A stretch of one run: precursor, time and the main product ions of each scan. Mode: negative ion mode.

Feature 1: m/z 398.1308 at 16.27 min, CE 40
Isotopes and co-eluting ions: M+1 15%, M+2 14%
top [>60%]: 92.084. high [25-60%]: 99.926. mid [5-25%]: 58.908 / 118.900 / 265.014 / 299.718.

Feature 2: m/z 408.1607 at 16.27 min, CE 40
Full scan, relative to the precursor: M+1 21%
top [>60%]: 64.032 / 79.903 / 116.928 / 140.827 / 194.073 / 270.288 / 275.331 / 282.268 / 289.295.

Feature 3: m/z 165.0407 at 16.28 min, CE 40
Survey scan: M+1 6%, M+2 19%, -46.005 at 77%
top [>60%]: 149.010. high [25-60%]: 92.084. mid [5-25%]: 66.009 / 74.990 / 91.021 / 165.041. low [<5%]: 93.001 / 118.926.

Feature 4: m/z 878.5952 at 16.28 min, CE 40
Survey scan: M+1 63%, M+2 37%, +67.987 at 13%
top [>60%]: 132.117 / 203.030 / 235.240 / 281.250.

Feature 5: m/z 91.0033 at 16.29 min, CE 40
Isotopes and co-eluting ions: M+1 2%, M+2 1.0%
top [>60%]: 65.014. high [25-60%]: 50.003.

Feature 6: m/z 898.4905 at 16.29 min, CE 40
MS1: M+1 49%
top [>60%]: 116.929. mid [5-25%]: 99.926. low [<5%]: 112.985 / 733.102.

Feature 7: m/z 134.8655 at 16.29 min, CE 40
top [>60%]: 134.866. high [25-60%]: 99.926.

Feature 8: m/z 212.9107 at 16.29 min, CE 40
top [>60%]: 118.924. high [25-60%]: 92.086 / 197.992. mid [5-25%]: 100.933 / 114.935 / 115.921 / 136.891 / 212.911.

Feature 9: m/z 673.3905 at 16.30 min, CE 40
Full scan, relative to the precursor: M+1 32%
top [>60%]: 92.084. high [25-60%]: 163.076. mid [5-25%]: 85.029 / 135.980 / 160.017 / 205.094 / 249.083 / 336.077 / 389.209 / 421.484 / 534.234 / 605.409.

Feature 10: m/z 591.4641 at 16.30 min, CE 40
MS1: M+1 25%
top [>60%]: 591.462. high [25-60%]: 94.108 / 111.110 / 247.976 / 270.815.

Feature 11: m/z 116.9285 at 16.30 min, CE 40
top [>60%]: 116.929. high [25-60%]: 99.926. low [<5%]: 92.086 / 100.926.

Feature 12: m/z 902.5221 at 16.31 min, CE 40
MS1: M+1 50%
top [>60%]: 116.929. low [<5%]: 99.925 / 117.929 / 144.811 / 293.775 / 328.071 / 364.237 / 378.964 / 409.685 / 566.048.

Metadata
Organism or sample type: Canis lupus familiaris
Mass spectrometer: Thermo Q Exactive Orbitrap
Study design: Serum metabolomes of diabetic dogs were compared with breed-matched healthy control dogs to test whether they resemble human type 1 diabetes. Untargeted LC-MS was run in positive and negative ion modes.
Preparation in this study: Serum (100 µL) precipitated with 8:1:1 acetonitrile:methanol:acetone, dried, reconstituted in 0.1% formic acid; reversed-phase C18-PFP UHPLC, Q Exactive Orbitrap, positive and negative ESI separate injections.
Sample: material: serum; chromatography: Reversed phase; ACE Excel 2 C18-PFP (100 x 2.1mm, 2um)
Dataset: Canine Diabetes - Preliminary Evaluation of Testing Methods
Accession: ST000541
